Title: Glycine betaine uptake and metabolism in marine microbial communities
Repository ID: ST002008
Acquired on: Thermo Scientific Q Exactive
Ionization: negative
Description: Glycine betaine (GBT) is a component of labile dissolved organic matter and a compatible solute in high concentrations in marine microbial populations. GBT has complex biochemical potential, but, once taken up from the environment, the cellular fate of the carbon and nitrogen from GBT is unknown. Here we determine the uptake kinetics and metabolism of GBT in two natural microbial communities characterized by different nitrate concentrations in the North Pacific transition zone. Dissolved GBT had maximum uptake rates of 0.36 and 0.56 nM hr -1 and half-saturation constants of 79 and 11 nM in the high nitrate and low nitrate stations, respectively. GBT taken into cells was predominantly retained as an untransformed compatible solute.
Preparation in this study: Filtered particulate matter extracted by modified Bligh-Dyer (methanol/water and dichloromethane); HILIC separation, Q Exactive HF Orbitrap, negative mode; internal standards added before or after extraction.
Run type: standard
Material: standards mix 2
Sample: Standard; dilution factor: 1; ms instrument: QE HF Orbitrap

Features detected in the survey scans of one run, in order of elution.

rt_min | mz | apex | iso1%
15.13 | 61.0035 | 2.5e5 | -
15.13 | 339.9045 | 2.4e5 | -
15.16 | 227.9950 | 2.2e5 | -
15.16 | 60.7634 | 1.5e5 | -
15.18 | 61.0169 | 6.7e5 | -
15.18 | 60.9669 | 4.7e5 | -
15.18 | 138.0187 | 1.2e5 | -
15.20 | 114.9351 | 2.2e5 | -
15.20 | 272.9246 | 1.7e5 | -
15.20 | 166.0537 | 1.6e5 | -
15.20 | 146.0716 | 1.4e5 | -
15.21 | 186.9328 | 1.1e5 | -
15.23 | 103.9978 | 1.7e5 | -
15.24 | 249.9704 | 1.4e5 | -
15.26 | 150.0665 | 4.3e5 | -
15.26 | 173.0825 | 2.2e5 | -
15.26 | 97.0396 | 2.2e5 | -
15.26 | 238.9486 | 2.0e5 | -
15.26 | 173.0462 | 2.0e5 | -
15.26 | 138.0663 | 1.9e5 | -
15.26 | 113.0345 | 1.6e5 | -
15.27 | 68.0130 | 7.1e5 | -
15.27 | 92.0242 | 7.0e5 | -
15.27 | 82.0287 | 6.1e5 | -
15.27 | 123.0554 | 3.8e5 | -
15.27 | 82.0399 | 3.3e5 | -
15.27 | 61.0270 | 3.1e5 | -
15.27 | 147.0667 | 2.6e5 | -
15.29 | 148.0508 | 7.3e5 | -
15.29 | 136.0507 | 6.2e5 | -
15.29 | 122.0349 | 5.3e5 | -
15.29 | 118.0400 | 4.0e5 | -
15.29 | 111.0552 | 3.8e5 | -
15.29 | 110.0349 | 3.3e5 | -
15.29 | 107.0433 | 3.3e5 | -
15.29 | 175.0618 | 2.7e5 | -
15.29 | 162.0666 | 2.6e5 | -
15.29 | 125.0346 | 2.1e5 | -
15.29 | 72.0079 | 1.2e5 | -
15.30 | 105.0447 | 5.1e5 | -
15.30 | 61.0169 | 3.3e5 | -
15.30 | 177.0775 | 2.4e5 | -
15.30 | 133.0397 | 2.0e5 | -
15.30 | 119.0241 | 1.6e5 | -
15.30 | 213.0730 | 1.6e5 | -
15.32 | 131.0354 | 5.9e5 | -
15.32 | 129.0547 | 2.0e5 | -
15.32 | 103.0025 | 1.7e5 | -
15.33 | 121.0509 | 7.0e5 | -
15.33 | 130.0401 | 6.4e5 | -
15.33 | 163.0618 | 6.2e5 | -
15.33 | 120.0557 | 6.1e5 | -
15.33 | 171.0669 | 6.0e5 | -
15.33 | 134.0351 | 5.7e5 | -
15.33 | 90.0086 | 5.5e5 | -
15.33 | 159.0669 | 4.4e5 | -
15.33 | 124.0506 | 3.4e5 | -
15.33 | 149.0460 | 2.9e5 | -
15.33 | 99.0189 | 2.7e5 | -
15.33 | 144.0558 | 2.7e5 | -
15.33 | 187.0620 | 2.0e5 | -
15.33 | 96.0080 | 1.7e5 | -
15.33 | 190.0729 | 1.6e5 | -
15.33 | 98.9657 | 1.6e5 | -
15.33 | 116.0244 | 1.6e5 | -
15.33 | 214.0803 | 1.2e5 | -
15.38 | 133.9841 | 3.1e5 | -
15.41 | 60.9669 | 5.0e5 | -
15.43 | 60.8696 | 8.1e5 | -
15.43 | 60.9736 | 1.4e5 | -
15.43 | 102.0266 | 1.2e5 | -
15.43 | 199.1699 | 9.5e4 | -
15.44 | 114.9351 | 3.2e5 | -
15.44 | 227.9918 | 2.2e5 | -
15.46 | 60.9790 | 2.7e5 | -
15.47 | 80.9156 | 1.3e5 | -
15.49 | 99.0076 | 1.1e5 | -
15.52 | 61.0170 | 7.2e5 | -
15.52 | 60.9672 | 5.8e5 | -
15.52 | 114.9351 | 2.2e5 | -
15.52 | 180.9574 | 1.7e5 | -
15.55 | 60.8696 | 6.3e5 | -
15.55 | 61.0037 | 4.9e5 | -
15.55 | 72.0079 | 1.5e5 | -
15.56 | 138.0188 | 1.0e5 | -
15.56 | 210.0590 | 9.6e4 | -
15.58 | 184.0067 | 7.6e4 | -
15.60 | 65.0133 | 7.4e5 | -
15.60 | 111.0553 | 2.3e5 | -
15.60 | 256.9468 | 2.1e5 | -
15.60 | 144.0558 | 2.0e5 | -
15.61 | 148.0508 | 6.3e5 | -
15.61 | 92.0243 | 5.3e5 | -
15.61 | 82.0287 | 5.3e5 | -
15.61 | 136.0507 | 5.0e5 | -
15.61 | 120.0557 | 4.5e5 | -
15.61 | 150.0665 | 3.8e5 | -
15.61 | 110.0349 | 3.5e5 | -
15.61 | 118.0400 | 3.3e5 | -
15.61 | 61.0268 | 3.0e5 | -
